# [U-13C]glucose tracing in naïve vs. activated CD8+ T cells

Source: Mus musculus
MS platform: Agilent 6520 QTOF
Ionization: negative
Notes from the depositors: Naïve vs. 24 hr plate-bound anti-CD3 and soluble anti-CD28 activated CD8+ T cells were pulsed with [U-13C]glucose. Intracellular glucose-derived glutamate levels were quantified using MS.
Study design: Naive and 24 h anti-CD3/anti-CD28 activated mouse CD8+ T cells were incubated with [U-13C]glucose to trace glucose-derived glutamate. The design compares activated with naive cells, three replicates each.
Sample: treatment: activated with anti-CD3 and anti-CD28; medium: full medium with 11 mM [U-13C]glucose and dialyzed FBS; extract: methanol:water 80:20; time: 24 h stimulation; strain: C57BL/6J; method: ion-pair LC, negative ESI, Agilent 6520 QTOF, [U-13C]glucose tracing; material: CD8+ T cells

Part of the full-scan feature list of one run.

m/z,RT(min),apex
273.126,4.54,2.2e3
226.987,4.54,3.7e3
966.001,4.54,2.1e3
1033.988,4.54,1.5e3
178.814,4.54,1.2e3
140.986,4.55,2.2e3
117.014,4.56,1.2e3
325.188,4.56,1.3e3
325.184,4.57,1.2e3
191.053,4.58,1.2e3
272.947,4.59,4.3e3
999.945,4.59,1.5e3
1001.943,4.59,1.4e3
294.688,4.59,1.3e3
78.918,4.59,1.3e3
285.710,4.59,1.3e3
80.916,4.59,1.2e3
222.766,4.60,2.4e3
220.768,4.60,1.2e3
270.948,4.60,3.9e3
224.763,4.61,1.8e3
226.991,4.61,3.7e3
464.313,4.62,2.2e3
296.985,4.62,1.6e3
305.012,4.63,3.0e3
612.332,4.63,1.6e3
614.346,4.64,1.4e3
465.314,4.65,1.3e3
558.333,4.67,2.1e3
508.339,4.67,1.4e3
571.370,4.67,2.7e3
588.331,4.67,2.3e3
590.345,4.67,1.2e3
453.339,4.68,1.6e3
449.325,4.68,1.4e3
436.283,4.69,3.7e3
451.332,4.69,1.6e3
500.279,4.69,1.5e3
503.288,4.69,1.5e3
439.294,4.69,3.5e3
114.994,4.70,1.8e3
498.289,4.71,3.7e3
564.330,4.71,1.5e3
551.366,4.71,3.0e3
175.062,4.71,2.8e3
177.039,4.71,1.9e3
547.355,4.71,1.2e3
554.375,4.72,4.4e3
552.368,4.72,3.9e3
550.362,4.72,2.1e3
549.359,4.72,1.9e3
530.304,4.72,3.3e3
187.071,4.72,1.8e3
189.078,4.73,4.4e3
559.392,4.73,2.9e3
533.311,4.73,1.4e3
173.055,4.73,1.3e3
119.035,4.74,2.7e3
538.316,4.74,2.3e3
612.330,4.75,1.5e3
464.314,4.75,1.4e3
588.330,4.76,2.2e3
526.330,4.76,2.1e3
558.343,4.76,1.6e3
571.370,4.76,2.4e3
529.343,4.76,1.7e3
508.340,4.76,1.3e3
483.318,4.76,3.1e3
500.278,4.76,1.6e3
590.345,4.76,1.3e3
114.997,4.78,1.8e3
503.288,4.78,1.4e3
287.003,4.78,1.4e3
512.301,4.78,1.3e3
436.282,4.79,3.0e3
439.292,4.79,2.7e3
305.011,4.79,2.0e3
564.330,4.80,1.3e3
163.058,4.80,1.2e3
554.374,4.81,4.4e3
552.367,4.81,3.7e3
530.301,4.81,3.0e3
550.363,4.81,1.9e3
452.278,4.81,4.3e3
551.366,4.81,3.0e3
559.392,4.81,2.4e3
467.327,4.81,2.2e3
469.335,4.81,1.9e3
549.359,4.81,1.7e3
465.320,4.81,1.5e3
967.005,4.81,1.5e3
548.355,4.81,1.3e3
466.326,4.81,1.2e3
547.353,4.81,1.2e3
455.289,4.82,4.4e3
296.982,4.82,1.4e3
464.318,4.82,1.2e3
538.315,4.83,2.7e3
526.334,4.83,1.8e3
529.356,4.84,1.6e3
177.036,4.84,1.3e3
483.318,4.85,2.2e3
481.307,4.86,4.0e3
478.293,4.87,3.9e3
177.039,4.87,1.2e3
512.299,4.87,1.4e3
134.864,4.87,1.3e3
226.982,4.89,2.6e3
469.335,4.89,1.6e3
452.277,4.90,4.2e3
455.289,4.90,4.1e3
114.993,4.90,2.1e3
467.326,4.90,2.0e3
465.319,4.90,1.6e3
350.093,4.91,1.3e3
341.119,4.93,1.5e3
252.091,4.93,1.5e3
281.034,4.93,1.2e3
361.067,4.94,1.9e3
246.075,4.95,1.2e3
332.040,4.95,2.4e3
281.038,4.95,1.4e3
283.049,4.95,1.3e3
357.054,4.95,4.7e3
289.066,4.96,4.1e3
297.093,4.96,3.5e3
247.076,4.96,3.5e3
279.038,4.96,2.8e3
287.062,4.96,4.1e3
288.060,4.96,2.6e3
61.988,4.96,1.7e3
384.115,4.96,1.3e3
311.073,4.97,2.4e3
334.047,4.97,1.2e3
293.080,4.98,1.4e3
244.064,4.98,1.2e3
233.068,4.99,3.0e3
296.986,4.99,1.4e3
137.036,5.00,3.9e3
235.074,5.00,1.5e3
138.040,5.00,1.6e3
170.997,5.02,1.2e3
296.982,5.05,1.4e3
170.996,5.06,2.2e3
257.078,5.06,1.6e3
179.048,5.07,1.5e3
132.029,5.07,4.4e3
178.045,5.07,3.4e3
134.035,5.07,2.2e3
176.038,5.08,2.8e3
522.280,5.09,1.3e3
524.257,5.11,3.4e3
167.055,5.12,1.9e3
114.991,5.15,1.5e3
524.249,5.17,4.7e3
526.253,5.17,3.2e3
528.263,5.17,1.3e3
128.959,5.17,3.1e3
135.028,5.18,4.4e3
327.022,5.20,1.9e3
425.012,5.21,1.4e3
245.086,5.22,1.3e3
243.062,5.23,3.3e3
138.970,5.23,1.5e3
290.071,5.23,1.2e3
271.057,5.23,3.7e3
152.029,5.24,2.1e3
1034.992,5.26,2.0e3
296.991,5.27,1.6e3
168.066,5.28,2.9e3
291.192,5.28,1.7e3
146.082,5.29,4.8e3
198.071,5.29,2.6e3
203.082,5.30,3.3e3
114.991,5.31,1.4e3
114.014,5.32,3.1e3
111.010,5.32,1.7e3
296.998,5.32,1.2e3
164.071,5.33,4.7e3
112.012,5.33,2.4e3
115.020,5.33,2.1e3
263.080,5.33,1.2e3
226.981,5.34,2.6e3
956.978,5.34,2.0e3
136.863,5.36,1.5e3
175.016,5.37,1.7e3
650.345,5.39,1.2e3
203.083,5.41,1.4e3
648.328,5.41,1.3e3
115.020,5.42,1.4e3
164.071,5.43,1.8e3
621.311,5.43,1.4e3
132.867,5.47,3.5e3
226.982,5.47,1.3e3
162.839,5.47,3.9e3
1033.988,5.48,1.7e3
111.017,5.48,1.2e3
134.866,5.48,3.4e3
164.836,5.48,1.7e3
618.385,5.49,4.4e3
